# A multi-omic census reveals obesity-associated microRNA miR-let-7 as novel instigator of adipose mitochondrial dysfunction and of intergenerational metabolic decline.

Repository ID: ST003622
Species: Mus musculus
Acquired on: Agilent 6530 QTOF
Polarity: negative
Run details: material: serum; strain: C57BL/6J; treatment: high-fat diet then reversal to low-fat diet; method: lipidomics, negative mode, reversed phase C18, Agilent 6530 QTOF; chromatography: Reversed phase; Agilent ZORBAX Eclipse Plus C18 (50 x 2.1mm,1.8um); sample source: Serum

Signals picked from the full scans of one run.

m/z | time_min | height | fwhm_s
632.363 | 2.38 | 1.1e3 | 6
435.202 | 2.38 | 1.1e3 | 3
397.234 | 2.39 | 1.6e3 | 5
635.424 | 2.40 | 1.2e3 | 6
640.406 | 2.40 | 1.2e3 | 10
375.188 | 2.40 | 1.2e3 | 12
613.433 | 2.41 | 1.6e3 | 6
688.415 | 2.41 | 1.5e3 | 6
431.164 | 2.41 | 1.1e3 | 4
415.225 | 2.41 | 1.1e3 | 5
321.208 | 2.42 | 2.9e3 | 8
311.177 | 2.42 | 2.8e3 | 9
433.202 | 2.42 | 2.4e3 | 6
739.220 | 2.42 | 1.9e3 | 9
605.411 | 2.42 | 1.7e3 | 6
553.424 | 2.42 | 1.4e3 | 5
969.631 | 2.42 | 1.3e3 | 5
1045.620 | 2.42 | 1.2e3 | 5
234.980 | 2.42 | 1.1e3 | 10
403.129 | 2.42 | 1.1e3 | 10
741.510 | 2.43 | 3.4e3 | 6
639.404 | 2.43 | 2.6e3 | 9
851.420 | 2.43 | 2.5e3 | 7
447.232 | 2.43 | 1.9e3 | 9
523.260 | 2.43 | 1.9e3 | 5
823.513 | 2.43 | 1.8e3 | 5
805.628 | 2.43 | 1.7e3 | 4
933.423 | 2.43 | 1.3e3 | 5
651.203 | 2.43 | 1.2e3 | 7
775.432 | 2.43 | 3.3e3 | 7
577.320 | 2.43 | 3.2e3 | 9
769.418 | 2.43 | 2.6e3 | 6
224.028 | 2.43 | 2.5e3 | 50
349.210 | 2.43 | 2.3e3 | 8
857.438 | 2.43 | 1.8e3 | 6
594.350 | 2.43 | 1.7e3 | 6
711.318 | 2.43 | 1.6e3 | 9
403.209 | 2.43 | 1.4e3 | 7
595.344 | 2.43 | 1.3e3 | 8
553.204 | 2.43 | 1.3e3 | 8
471.198 | 2.44 | 2.9e3 | 9
601.281 | 2.44 | 1.9e3 | 10
887.632 | 2.44 | 1.8e3 | 4
477.242 | 2.44 | 1.6e3 | 8
576.218 | 2.44 | 1.6e3 | 7
179.058 | 2.44 | 1.5e3 | 9
733.204 | 2.44 | 1.2e3 | 11
515.204 | 2.44 | 1.2e3 | 9
905.515 | 2.44 | 1.1e3 | 7
629.313 | 2.45 | 2.7e3 | 8
1174.217 | 2.45 | 2.5e3 | 8
395.241 | 2.45 | 1.9e3 | 8
435.195 | 2.45 | 1.2e3 | 4
171.102 | 2.45 | 1.2e3 | 5
953.599 | 2.45 | 1.2e3 | 6
420.208 | 2.45 | 1.1e3 | 2
391.263 | 2.46 | 3.1e3 | 8
663.233 | 2.46 | 2.4e3 | 9
485.214 | 2.46 | 1.4e3 | 7
533.298 | 2.46 | 1.1e3 | 9
283.038 | 2.47 | 1.4e3 | 18
203.033 | 2.47 | 1.3e3 | 7
321.005 | 2.47 | 1.2e3 | 24
340.127 | 2.48 | 1.8e3 | 23
821.224 | 2.48 | 1.5e3 | 11
464.318 | 2.48 | 1.1e3 | 6
325.276 | 2.50 | 1.2e3 | 8
655.423 | 2.51 | 2.6e3 | 6
155.007 | 2.51 | 1.7e3 | 5
146.976 | 2.51 | 1.5e3 | 11
138.021 | 2.51 | 1.2e3 | 3
805.989 | 2.52 | 1.4e3 | 79
475.212 | 2.53 | 1.5e3 | 6
266.154 | 2.53 | 1.2e3 | 28
195.090 | 2.53 | 1.2e3 | 2
130.948 | 2.53 | 1.2e3 | 18
216.938 | 2.55 | 1.5e3 | 15
218.937 | 2.56 | 1.1e3 | 14
221.015 | 2.57 | 1.3e3 | 5
448.180 | 2.57 | 1.3e3 | 15
269.250 | 2.58 | 1.3e3 | 5
703.004 | 2.58 | 1.2e3 | 15
422.144 | 2.58 | 1.9e3 | 25
158.942 | 2.59 | 1.3e3 | 4
138.023 | 2.60 | 2.0e3 | 10
197.052 | 2.60 | 1.5e3 | 11
195.087 | 2.60 | 1.4e3 | 2
445.330 | 2.60 | 1.2e3 | 3
485.281 | 2.61 | 1.2e3 | 10
171.101 | 2.61 | 1.1e3 | 5
219.007 | 2.62 | 1.4e3 | 14
549.325 | 2.62 | 1.9e3 | 7
155.007 | 2.62 | 1.8e3 | 16
500.176 | 2.62 | 1.2e3 | 8
323.222 | 2.64 | 2.7e3 | 6
233.031 | 2.64 | 2.1e3 | 17
405.223 | 2.64 | 1.1e3 | 6
627.019 | 2.66 | 2.0e3 | 18
561.323 | 2.67 | 1.6e3 | 4
709.021 | 2.67 | 1.3e3 | 15
